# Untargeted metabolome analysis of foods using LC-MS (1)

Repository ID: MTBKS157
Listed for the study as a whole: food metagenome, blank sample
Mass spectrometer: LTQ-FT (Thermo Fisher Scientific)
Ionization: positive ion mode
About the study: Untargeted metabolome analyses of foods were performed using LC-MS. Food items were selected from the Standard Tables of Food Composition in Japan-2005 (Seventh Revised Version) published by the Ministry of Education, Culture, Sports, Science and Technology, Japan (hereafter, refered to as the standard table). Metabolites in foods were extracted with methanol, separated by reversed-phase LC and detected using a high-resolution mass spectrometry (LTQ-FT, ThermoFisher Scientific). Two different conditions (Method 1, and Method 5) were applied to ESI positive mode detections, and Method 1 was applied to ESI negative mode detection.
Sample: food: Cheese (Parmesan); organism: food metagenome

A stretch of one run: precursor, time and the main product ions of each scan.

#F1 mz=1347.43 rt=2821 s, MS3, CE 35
strong (>30%): 494.5718 1191.7329 1192.8357 1197.5886 1283.2222 1315.7363
medium (5-30%): 1040.4834 1130.2322 1139.9309 1187.7190 1236.3059 1269.3179 1284.6157 1290.9498

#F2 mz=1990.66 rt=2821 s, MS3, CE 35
strong (>30%): 1887.6311 1942.5962 1958.4973 1960.4062 1967.3704 1974.3564 1983.2214 1984.3555
medium (5-30%): 1730.4353 1816.2344 1860.7026 1882.6545 1904.3279 1916.2034 1925.2024 1925.9922 1929.9116 1930.5989 1932.0156 1949.8157 1951.0156 1963.5930 1969.9580 1971.8760 1975.6912 1976.7361 1981.3733 1985.1377

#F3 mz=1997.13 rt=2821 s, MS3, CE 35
strong (>30%): 1954.2705 1974.8809 1976.7190 1979.0454 1983.9407 1986.6855 1987.7922
medium (5-30%): 1839.9268 1863.1494 1913.8228 1915.4070 1920.2654 1923.5847 1928.5684 1929.2952 1934.8560 1938.3054 1946.9978 1952.9871 1955.5862 1956.4465 1971.3049 1978.1111 1982.7544 1991.3071 1993.1267 1994.0115 1995.2019

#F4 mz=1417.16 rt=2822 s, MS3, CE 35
strong (>30%): 1069.5305 1138.9500 1183.6851 1196.7084 1294.7653 1333.9391 1342.0299 1351.0115 1359.7548 1360.4454 1386.7230 1391.6160 1399.8062
medium (5-30%): 628.5598 743.4769 755.4969 907.5388 943.3048 981.4138 1043.5651 1049.5510 1108.9165 1156.7712 1221.8855 1237.7903 1269.7924 1304.5142 1348.2135

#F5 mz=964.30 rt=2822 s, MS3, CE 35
strong (>30%): 644.5261 818.4688 819.1467 946.9328 955.7456
medium (5-30%): 332.2515 349.3011 451.4841 469.4932 478.2562 524.1262 591.3416 596.4048 627.1115 627.8690 636.0285 640.5998 724.5381 760.0884 769.7094 832.4149 836.1506 841.6435 857.7238 889.3447 898.7148 907.6210 947.7178

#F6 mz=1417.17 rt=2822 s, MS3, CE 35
strong (>30%): 644.4255 733.7274 740.0577 975.3020 1104.6041 1144.4756 1157.7366 1304.7793 1341.5955 1350.7729 1351.4626 1400.0776
medium (5-30%): 681.6176 850.6146 964.6547 1025.8125 1043.6761 1076.8071 1080.6660 1103.6001 1139.9397 1175.2887 1197.3337 1269.8591 1292.5774 1322.4202 1342.5812 1382.2372

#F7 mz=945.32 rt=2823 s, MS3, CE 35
strong (>30%): 769.9080 801.5800 818.6901 928.1286 933.5267
medium (5-30%): 339.5082 389.0636 399.4693 474.4667 548.1500 625.7388 627.2670 630.4781 631.6558 644.8748 766.4276 775.2967 778.4613 793.4547 825.4865 850.1892 868.4604 874.8172 883.2938 888.5605 906.6631 919.8376
weak (<5%): 522.5488

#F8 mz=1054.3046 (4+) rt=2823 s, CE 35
strong (>30%): 907.0787 1109.3276 1145.1735 1359.9561 1496.7179 1991.4037 1999.8275
medium (5-30%): 761.6543 817.0288 907.7334 963.5425 964.1682 999.1416 1165.7024 1201.5861 1225.6754 1247.8376 1347.6407 1869.6085 1922.4178 1935.9535 1947.2858 1950.7048 1973.3635 1976.6355 1983.4791 1984.4437 1996.3387

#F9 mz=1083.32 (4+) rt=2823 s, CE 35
strong (>30%): 818.6981 964.2258 1020.7053 1145.3291 1166.4011 1263.7668 1417.1011 1940.1632 1956.2190 1958.8644 1964.0856 1976.7843 1982.2430 1994.2195 1997.1837 1998.5667
medium (5-30%): 874.0370 945.0493 1061.9968 1201.6852 1347.2010 1496.9452 1898.4182 1927.7704 1928.4496 1973.5364 1990.1340 1999.3475

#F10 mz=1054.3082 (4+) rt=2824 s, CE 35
strong (>30%): 907.2366 1360.0371 1970.5377
medium (5-30%): 735.5089 749.0917 761.7629 825.5544 963.9106 999.2595 1000.1846 1109.4238 1145.3425 1165.8813 1201.9484 1225.7617 1247.5366 1263.4574 1344.3892 1347.2242 1347.9508 1360.9213 1496.7892 1497.6906 1957.8909 1959.0022 1966.6810 1978.8177 1990.4972

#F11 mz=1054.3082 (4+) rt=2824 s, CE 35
strong (>30%): 1904.5087 1917.4291 1938.6803 1949.0836 1972.0042 1979.5265 1983.4309 1991.4220 1996.4664 1997.9133 1999.5061
medium (5-30%): 1800.7233 1882.9781 1908.2395 1920.5549 1934.3348 1942.7421 1964.7258 1967.4408 1970.2540 1974.3082 1976.3835 1984.7799 1985.6052 1988.5714 1989.9543 1993.1091 1994.2185

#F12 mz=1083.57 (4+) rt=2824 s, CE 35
strong (>30%): 818.7213 945.1027 964.3217 999.9325 1020.6343 1063.8528 1102.4607 1166.5687 1201.6641 1347.4596 1416.8357 1417.4927 1908.0753 1954.1222 1984.6428
medium (5-30%): 734.9833 790.1678 994.1536 1036.7826 1145.1298 1157.6436 1222.9108 1283.7478 1304.7510 1496.6964 1497.8215 1916.9142 1986.9954
